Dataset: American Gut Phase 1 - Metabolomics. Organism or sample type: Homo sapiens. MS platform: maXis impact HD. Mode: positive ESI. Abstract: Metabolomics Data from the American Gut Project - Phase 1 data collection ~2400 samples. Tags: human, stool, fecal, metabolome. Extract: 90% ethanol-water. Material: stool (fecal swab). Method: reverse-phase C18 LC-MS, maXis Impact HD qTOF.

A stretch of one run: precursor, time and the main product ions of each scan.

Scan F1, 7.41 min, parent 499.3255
mz,intensity
84.0861,2
89.0606,3
95.0848,2
97.1036,1
123.1155,2
127.1144,1
149.1297,2
171.1393,2
213.1674,1
221.1481,2
227.1959,3
231.1628,1
237.1384,1
239.2323,1
283.2629,15
312.3186,1
321.2713,1
381.3065,3
394.3948,2
436.2654,1
440.3705,1
442.3206,2
492.3294,2
493.3444,2
496.3053,3
496.8246,2
497.3405,3
499.3256,100

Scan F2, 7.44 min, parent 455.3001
mz,intensity
121.1038,4
131.0860,3
133.0872,3
139.0490,5
143.1048,3
146.9825,4
154.0721,4
183.1130,3
199.1634,3
218.0192,3
258.2280,3
267.1944,4
282.2856,4
283.2654,14
284.2254,4
284.2735,5
284.2965,5
301.1617,4
306.7016,4
307.2821,3
353.3178,3
384.2037,5
392.2694,3
421.2656,2
439.3672,3
452.3135,2
452.7908,4
455.2980,100

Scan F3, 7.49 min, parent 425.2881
mz,intensity
89.0605,5
123.0832,5
127.1078,6
145.0132,3
151.1498,3
165.0941,3
245.0452,3
307.2546,5
322.3055,4
337.2808,4
422.2525,4
422.8169,3
423.3492,5
425.2901,100

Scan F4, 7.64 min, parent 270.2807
mz,intensity
86.1062,3
111.0801,2
116.1077,2
227.8941,2
248.0338,2
258.8601,2
267.2819,3
270.2806,100

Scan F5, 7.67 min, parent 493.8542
mz,intensity
85.1020,5
89.0604,6
99.0792,7
117.0899,14
124.0790,4
133.0849,6
149.1333,4
175.1394,5
177.1099,6
199.1230,4
201.0240,4
231.0605,4
233.1725,4
243.1539,7
256.2234,4
261.1241,5
265.1667,5
283.1818,4
283.2648,100
284.2653,22
285.2652,4
311.2549,5
337.1948,4
358.2650,4
373.2099,5
407.7567,5
477.1345,4
477.3827,17

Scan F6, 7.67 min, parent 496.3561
mz,intensity
89.0624,7
99.0819,17
117.0880,3
151.1528,5
157.1180,5
177.1160,11
184.0759,4
195.0605,4
199.1280,8
210.1221,4
221.1397,13
232.1324,11
283.1699,3
283.2633,100
284.2649,18
285.2644,4
344.2531,4
379.2490,3
384.2251,6
459.2986,5
477.3765,4
477.3997,4
478.3768,4
485.3405,8
485.8158,4
485.8504,5
494.3473,9
494.5758,4

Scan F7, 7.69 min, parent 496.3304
mz,intensity
89.0604,32
97.0495,11
103.0723,11
109.1021,13
144.0782,17
157.1271,12
171.1425,12
175.8287,16
177.1120,18
187.1517,11
188.1078,16
205.2049,11
211.0723,11
215.0532,12
233.1789,13
241.1317,13
257.1325,12
259.2088,12
263.2357,11
283.2647,73
284.2622,36
371.3180,16
373.2066,11
379.7654,12
481.8380,14
485.3734,17
494.4149,11
496.3254,100

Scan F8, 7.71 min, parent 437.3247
mz,intensity
98.9863,6
109.1003,3
133.0877,5
201.0860,2
210.1180,2
235.2528,2
243.1389,3
261.1530,1
354.8362,1
377.2903,2
435.3106,5
437.3263,100

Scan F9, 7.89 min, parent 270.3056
mz,intensity
151.1147,89
204.8916,51
208.9895,100
210.2283,77

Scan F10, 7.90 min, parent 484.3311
mz,intensity
89.0563,7
97.0995,6
102.0693,6
111.1151,8
113.1338,6
123.1182,6
133.0822,9
144.0767,6
161.1176,5
171.1371,5
172.1428,7
173.1329,6
181.1529,5
188.0984,9
192.0186,5
227.1996,16
227.2697,7
255.2323,6
267.2794,15
311.2963,100
312.1301,5
312.3024,13
313.2982,5
408.2663,5
449.4672,6
476.2886,6
481.3457,9
482.3633,8

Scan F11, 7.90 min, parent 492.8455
mz,intensity
87.0446,4
89.0602,14
95.0866,3
121.0970,2
133.0872,21
139.0745,2
149.0619,2
171.1359,8
175.1031,4
177.1148,9
210.1096,2
221.1341,2
227.2002,6
243.1214,2
297.2801,6
311.0700,2
311.2362,2
311.2964,100
312.2977,20
324.3228,2
352.2205,4
434.3227,2
459.0668,3
485.3022,3

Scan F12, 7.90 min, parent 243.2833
mz,intensity
85.1025,40
202.1028,15
219.9813,14
222.9552,12
225.1180,10
243.2868,100

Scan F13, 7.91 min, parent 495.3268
mz,intensity
85.0958,2
87.0445,3
89.0606,20
90.0641,2
95.0866,2
111.1198,2
131.0712,2
133.0849,18
155.1012,1
171.1395,3
175.0988,3
177.1124,17
199.1270,4
199.1651,2
221.1448,4
239.1471,2
255.1499,1
267.2734,2
311.2405,4
311.2945,87
312.2961,16
313.3031,3
343.2516,2
399.3434,2
453.1865,2
459.2851,2
493.3452,2
495.3236,100

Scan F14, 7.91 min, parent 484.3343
mz,intensity
87.1126,4
88.0510,3
89.0611,8
90.0651,3
96.0882,3
113.1366,3
121.0658,3
134.0906,4
144.0739,3
171.1455,4
188.1066,8
210.1136,8
255.0993,3
303.2187,3
311.2927,100
312.2994,38
314.3198,3
323.2923,3
333.1897,4
357.7587,3
365.2698,3
413.2749,4
425.2301,4
443.4015,4
471.2898,4
481.3610,5
482.2033,3
482.3112,5

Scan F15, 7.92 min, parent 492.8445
mz,intensity
84.0892,2
85.1004,3
87.0462,3
89.0605,10
97.1031,3
99.0836,2
124.0806,2
133.0855,25
137.1362,2
171.1373,6
176.1017,2
177.1106,5
219.1262,2
221.1440,2
227.2002,4
232.1283,2
238.7975,3
265.1675,2
267.2572,2
282.0056,3
283.2707,4
297.2777,3
311.2954,100
312.2983,25
313.3019,5
351.2031,2
419.3238,2

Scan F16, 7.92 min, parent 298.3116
mz,intensity
93.0750,5
95.0843,3
111.1184,5
116.1125,8
135.1140,3
147.1164,4
150.1369,3
161.0377,6
256.2108,5
256.2661,73
257.2632,18
258.2711,5
278.1862,4
298.3125,100

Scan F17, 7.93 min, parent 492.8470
mz,intensity
83.0861,2
85.0995,2
89.0610,16
109.1032,2
133.0874,11
139.0569,2
146.0968,2
149.1311,3
155.1027,3
171.1389,2
177.1163,5
188.1776,4
195.1079,2
227.2065,7
235.0057,3
267.2603,4
286.1836,3
297.2800,7
311.2968,100
312.2920,16
313.2930,4
371.2331,2
443.3825,2
446.9120,3
471.2783,2
482.2883,3
484.3320,6

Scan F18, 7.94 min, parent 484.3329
mz,intensity
89.0606,10
95.0874,4
97.1091,3
123.1160,7
133.0873,9
144.0779,6
166.0860,5
169.1948,3
175.0979,5
177.1133,10
183.2137,4
188.1021,5
199.1297,4
210.1177,8
221.1352,4
227.1973,5
249.2576,4
267.2687,10
311.2928,100
312.2998,33
351.2040,7
464.4049,6
468.4268,3
473.2911,3
481.2549,5
481.3014,4
481.3513,7
482.3575,3

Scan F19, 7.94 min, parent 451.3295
mz,intensity
80.0587,6
85.0998,6
89.0603,7
95.0880,13
107.0670,5
111.1251,5
127.1127,8
132.0710,4
133.0858,18
171.1361,8
177.1010,4
178.1143,5
183.1779,7
199.1784,10
223.1500,7
225.1865,3
227.2011,13
267.2642,4
268.2811,4
306.1251,5
309.1971,6
309.2737,5
311.2929,100
312.2995,30
393.2035,5
397.2286,4
409.1980,4
449.4190,6

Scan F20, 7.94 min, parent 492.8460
mz,intensity
80.0563,2
81.0358,3
81.0709,4
83.0876,3
85.1026,5
89.0586,10
95.0907,4
125.1259,3
133.0848,7
155.1017,5
177.1125,5
207.0578,3
221.1282,3
223.1425,2
254.1456,6
265.1631,3
267.2056,3
267.2687,10
283.2614,4
311.2954,100
312.2964,12
344.2541,2
351.2014,3
353.2666,3
397.2271,3
469.2748,3
491.3442,3

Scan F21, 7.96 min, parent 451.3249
mz,intensity
85.0696,4
85.1010,3
89.0604,29
95.0881,4
113.0955,3
123.1200,3
127.1095,3
131.0488,4
131.0700,11
133.0879,45
163.0297,4
177.1125,17
178.1187,6
184.1879,4
184.8857,4
199.1240,8
199.1695,4
221.1444,4
227.1972,5
228.2154,4
233.1709,4
267.2733,9
311.2944,100
312.2985,24
325.1786,4
327.2081,4
421.3355,3
449.3555,4

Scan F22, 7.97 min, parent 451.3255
mz,intensity
81.0697,4
89.0581,9
95.0871,4
98.9862,7
102.0687,8
112.1141,4
133.0874,21
149.1309,5
154.9695,8
155.1046,7
171.1387,21
177.1100,14
183.1775,6
187.1463,4
196.0808,7
221.1391,5
222.1397,7
227.1968,6
229.2193,8
265.1655,6
267.1687,6
283.2538,5
311.2920,100
312.3009,15
313.3009,7
327.2042,4
353.2150,5
371.2402,8

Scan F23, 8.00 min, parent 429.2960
mz,intensity
81.0604,5
87.0412,4
89.0611,33
111.1198,6
131.0678,10
133.0854,32
149.1263,4
165.1589,4
172.1317,4
175.0981,4
197.7902,11
219.1214,6
227.2013,4
265.1545,5
267.2695,5
283.1677,7
310.1884,5
311.2607,3
311.2936,100
312.3004,26
314.3060,5
354.3274,3
400.1967,12
407.3033,4
426.3837,3
427.2842,8

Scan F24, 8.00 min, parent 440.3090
mz,intensity
81.0696,63
89.0576,95
103.0369,97
121.0992,61
127.9358,68
133.0806,42
162.1311,63
185.8885,100
214.1110,87
311.2946,92
312.2952,61
367.3348,55
437.3105,63
437.4684,50
438.1856,82

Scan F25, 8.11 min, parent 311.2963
mz,intensity
83.0857,2
88.0778,3
95.0860,3
97.1022,4
125.0832,1
205.1625,2
212.2411,2
243.2128,2
270.2770,3
309.2560,1
309.2811,1
309.3246,2
311.2965,100

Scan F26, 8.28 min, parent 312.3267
mz,intensity
95.0842,8
98.1029,6
119.0870,9
131.0908,7
147.0826,6
205.0981,9
270.2823,13
293.2096,7
312.3284,100

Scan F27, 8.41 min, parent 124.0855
mz,intensity
83.0581,4
124.0868,100

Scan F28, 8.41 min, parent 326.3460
mz,intensity
85.1035,13
131.0855,13
153.0478,11
164.0747,8
220.8781,8
233.1308,9
256.2262,14
284.3006,100
285.0906,12
285.2866,9
286.3138,14
308.1940,8
309.2597,11
310.3109,27
324.3305,12

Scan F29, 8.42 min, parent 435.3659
mz,intensity
89.0532,8
98.9850,100
116.9941,6
161.1035,7
163.0778,5
179.0020,5
194.9955,12
199.0040,5
211.9942,6
213.0081,7
214.9801,7
217.0040,5
218.2048,5
229.1954,4
268.0811,8
291.0707,5
433.3025,21
433.3661,6

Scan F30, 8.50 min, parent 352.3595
mz,intensity
85.0927,9
95.0849,9
100.0760,10
101.0625,13
107.0723,12
137.1295,11
154.0730,8
184.8886,6
232.1145,9
240.9415,6
257.2675,5
263.1517,7
278.2847,8
293.1759,7
294.1720,8
310.9391,6
312.3256,7
349.3105,6
350.1819,7
352.3605,100

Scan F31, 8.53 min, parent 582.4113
mz,intensity
111.1179,27
115.1122,100
116.1208,28
121.1039,33
125.0950,27
173.1496,35
175.1293,55
177.1078,63
182.0782,27
185.1362,29
243.1751,31
244.1696,34
272.6957,78
296.2917,26
300.0529,28
323.1056,34
327.2021,35
331.2262,35
425.7120,28
513.0803,27
525.4067,29
561.3544,55
562.2442,42
571.5632,33
572.6262,42
579.4283,28
579.4724,47
580.0648,43

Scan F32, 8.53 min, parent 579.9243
mz,intensity
76.0756,41
87.0418,99
95.0849,38
101.0872,41
115.1096,45
117.0876,34
131.0817,32
133.0902,54
173.1598,89
174.1590,38
175.1465,43
185.0301,33
185.1353,38
205.0519,40
209.1508,35
227.1889,32
235.2089,41
243.1791,37
244.9197,35
265.1730,37
311.2957,100
362.2179,37
378.3485,34
389.2651,38
443.4013,41
558.4694,59
561.4882,55
578.3980,43

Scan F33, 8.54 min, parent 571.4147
mz,intensity
81.0314,18
87.0446,9
115.1127,27
117.0921,31
141.0710,6
173.1506,22
175.1335,6
185.1336,18
206.2552,7
214.1555,27
215.1599,8
223.8882,7
231.1952,26
251.1841,7
272.2021,9
301.2251,6
311.2173,12
311.2899,7
341.1900,6
387.2782,7
445.3141,6
487.3198,8
545.3595,6
554.7656,6
561.3935,7
568.8976,7
569.4048,100
571.4137,28

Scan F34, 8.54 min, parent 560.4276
mz,intensity
77.0587,13
86.0619,18
87.0521,14
99.0822,18
115.0813,13
115.1115,47
116.0800,9
117.0907,99
133.0870,16
166.1293,9
173.1527,48
174.1621,18
175.1338,27
178.1081,10
186.7944,10
202.1540,9
218.2009,9
227.1908,9
233.1750,18
348.2273,9
357.0755,10
463.8332,10
465.3446,14
484.3318,10
527.4813,10
557.3759,36
557.4376,100
558.4430,87

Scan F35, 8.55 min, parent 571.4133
mz,intensity
81.0320,50
86.0619,11
99.0797,6
115.1139,29
116.1577,5
117.0915,25
150.0447,5
158.1297,6
166.0883,5
173.1531,57
174.1555,14
175.1310,14
185.1337,32
201.1579,6
214.1549,63
231.2015,22
233.1696,6
243.1768,18
266.1884,6
289.2370,9
291.2166,6
347.2661,8
429.2895,7
523.0178,5
543.3942,8
568.4378,5
569.3992,100
571.4153,16

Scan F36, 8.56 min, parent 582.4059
mz,intensity
81.0299,8
95.0883,7
115.0756,12
115.1135,15
136.1177,7
137.1349,7
155.1783,10
156.1141,9
173.1544,19
175.1354,8
177.1221,8
181.0940,8
243.1627,9
247.1924,9
281.1848,7
301.7162,8
309.1697,8
311.2923,17
312.3053,8
382.0495,7
387.2390,8
503.3035,13
533.8447,9
579.3963,7
580.3713,7
580.4753,7
580.5374,13
582.4020,100

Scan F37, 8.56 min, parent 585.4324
mz,intensity
95.0842,6
109.1056,5
111.1193,7
137.1326,5
156.0997,6
165.1005,6
170.1248,8
175.1325,6
192.1420,5
213.9766,6
228.2048,6
229.1449,10
243.9406,6
266.1948,5
311.2885,5
341.9543,6
346.3571,5
415.1104,9
443.2097,5
475.2930,6
525.4095,7
531.3776,6
566.5083,5
582.4013,100
582.8999,79
583.4031,38
583.9051,6
585.4377,50

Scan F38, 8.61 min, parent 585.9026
mz,intensity
87.0450,10
93.0700,6
108.0841,6
112.0377,8
117.0559,9
133.0843,11
142.9374,5
174.1465,9
175.0948,5
177.1128,10
205.1935,6
227.2004,100
228.2061,14
232.1825,6
258.1588,8
263.9545,6
298.3365,5
348.3460,5
359.2818,9
385.1833,7
486.8174,5
558.0174,16
569.8237,6
582.3731,6
582.8954,24
583.3636,6
583.4210,8
583.9240,13

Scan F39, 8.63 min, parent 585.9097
mz,intensity
83.0844,6
101.0522,6
101.0944,5
117.0575,6
133.0876,11
139.1406,7
171.1468,13
183.1745,23
186.1022,10
195.1348,7
206.1413,7
226.1350,7
227.2011,100
228.2054,14
255.2352,11
282.8167,6
285.2886,5
289.1573,7
393.3704,6
452.3010,7
494.0011,6
494.1713,6
506.2301,7
558.0168,10
559.0217,10
582.3859,11
582.8668,6
583.3942,10

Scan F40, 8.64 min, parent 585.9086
mz,intensity
81.0583,9
86.0623,12
93.0677,10
117.0533,8
117.0965,9
144.1027,9
145.0992,8
174.7865,11
175.1315,17
188.8227,10
199.1309,8
218.1622,12
227.1997,100
233.1756,17
249.1462,8
255.2330,12
351.2238,9
353.2310,10
365.1237,9
477.0009,9
508.3651,13
525.3655,8
538.5126,9
558.0525,10
582.8909,26
582.9344,9
583.4318,12
585.9155,35

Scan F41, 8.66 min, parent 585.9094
mz,intensity
108.0249,8
115.0732,9
115.1124,9
117.0875,8
121.0991,8
142.0943,12
142.9406,8
149.1301,14
175.1317,11
177.1206,10
199.1340,11
210.8126,9
227.2035,100
228.2099,8
257.1811,8
259.1643,9
287.2510,7
291.2222,8
317.1078,8
319.1451,9
345.2529,9
446.2335,7
494.3156,7
582.3624,22
582.8688,15
583.3865,7
583.8839,10
585.9178,29

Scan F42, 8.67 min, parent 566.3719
mz,intensity
87.0489,5
99.1143,5
100.0822,5
117.0888,6
131.0690,5
144.1035,5
175.1337,6
199.1748,9
215.1427,5
221.1388,5
227.2012,43
228.2045,5
229.1469,5
267.2141,4
282.2819,23
283.2787,10
299.3113,5
310.2317,4
310.3135,26
311.3017,6
391.2081,5
527.0712,5
538.9807,5
541.4109,4
563.3694,6
563.9089,11
564.3826,7
566.3752,100

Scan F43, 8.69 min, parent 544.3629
mz,intensity
86.1081,11
117.0929,5
123.1120,9
133.0862,7
143.1059,8
162.9097,8
172.1263,7
175.1102,7
175.1325,7
181.8652,6
193.1949,6
199.1776,10
227.2000,25
228.2043,7
229.1726,8
244.1663,8
267.1782,7
285.2935,9
309.3348,9
311.2924,9
467.3030,10
541.3905,7
542.5667,7
544.3594,100

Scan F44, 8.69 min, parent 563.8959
mz,intensity
86.0481,10
127.0773,9
144.0972,8
156.1069,11
185.0461,12
189.1050,8
199.1719,19
227.1986,100
231.1530,9
271.2291,8
279.2610,8
279.3048,8
282.2715,10
289.1939,11
310.3124,10
312.2102,15
372.2475,8
473.2741,11
515.3377,11
516.3141,12
538.6545,10
560.5158,9
560.8762,10
561.3314,48
561.3903,18
561.4874,12
562.3413,10
563.8884,38

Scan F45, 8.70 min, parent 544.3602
mz,intensity
89.0609,4
103.0387,5
118.0958,4
141.1650,5
185.1260,4
191.1829,4
208.9158,4
227.2005,49
228.2076,12
235.1670,3
380.2443,7
389.2577,3
417.2471,6
463.1710,5
527.4935,5
533.3782,4
540.6735,4
541.8623,3
542.3890,3
544.3585,100

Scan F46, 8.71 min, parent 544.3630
mz,intensity
132.0644,9
157.1232,8
175.0990,10
193.0745,6
199.1705,6
221.1048,5
227.1986,18
228.2006,9
229.2050,7
232.1108,6
233.1689,9
240.8880,8
243.1277,5
255.2263,6
305.0466,6
313.1999,6
328.1924,7
345.7220,10
352.2556,7
371.9760,5
375.1906,8
418.2599,9
424.4223,5
449.2705,5
501.1424,10
503.2938,7
542.8054,7
544.3570,100

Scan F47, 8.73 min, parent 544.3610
mz,intensity
85.1054,6
89.0652,5
115.0744,6
117.0806,4
123.1215,4
171.1427,7
177.1100,4
199.1767,6
200.1276,4
209.0467,4
215.1415,6
227.1994,24
229.1792,4
284.2897,4
291.8141,6
302.2005,5
304.1427,4
429.2836,4
431.2617,4
446.2261,4
475.1620,4
516.4732,4
541.0673,5
541.8812,8
542.3883,4
544.3582,100

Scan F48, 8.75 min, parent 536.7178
mz,intensity
87.0414,14
95.0871,7
99.0802,15
108.0864,17
110.1047,8
117.0919,51
149.1329,13
173.1158,9
185.0611,7
186.1243,61
191.0866,9
195.8035,10
214.9851,8
215.1336,11
227.2093,9
233.1647,9
255.1650,10
255.2319,9
281.2961,14
282.2103,10
282.2779,100
283.2849,12
328.7691,10
374.0992,8
407.2908,9
418.2849,9
496.4306,9
504.4545,8

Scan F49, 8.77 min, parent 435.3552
mz,intensity
98.9843,100
100.0740,8
164.9876,7
165.9869,8
167.1819,8
180.9773,6
194.9583,6
197.0125,11
197.9695,8
198.0119,7
199.0107,20
212.0576,6
213.0069,28
214.9847,12
228.9999,20
229.9734,6
230.0034,6
247.0121,9
267.1769,6
281.1051,14
283.0926,8
349.1858,8
351.2014,7
399.3145,9
419.2767,8
433.2583,12
433.2985,36
433.3596,12

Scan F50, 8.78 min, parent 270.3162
mz,intensity
85.1024,21
227.0902,3
270.3171,100

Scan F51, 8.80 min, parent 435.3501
mz,intensity
98.9625,6
98.9849,100
103.0393,4
116.9941,10
129.0667,4
164.9216,3
171.0113,4
176.9862,3
179.0020,6
181.9674,4
195.9971,3
196.9754,7
197.0077,7
198.0085,4
210.9907,4
211.9893,6
213.0095,11
214.2532,3
218.0039,4
228.9918,7
231.0150,4
234.9975,3
239.1397,4
247.0101,5
256.1107,5
343.1973,4
343.2639,4
433.2964,28
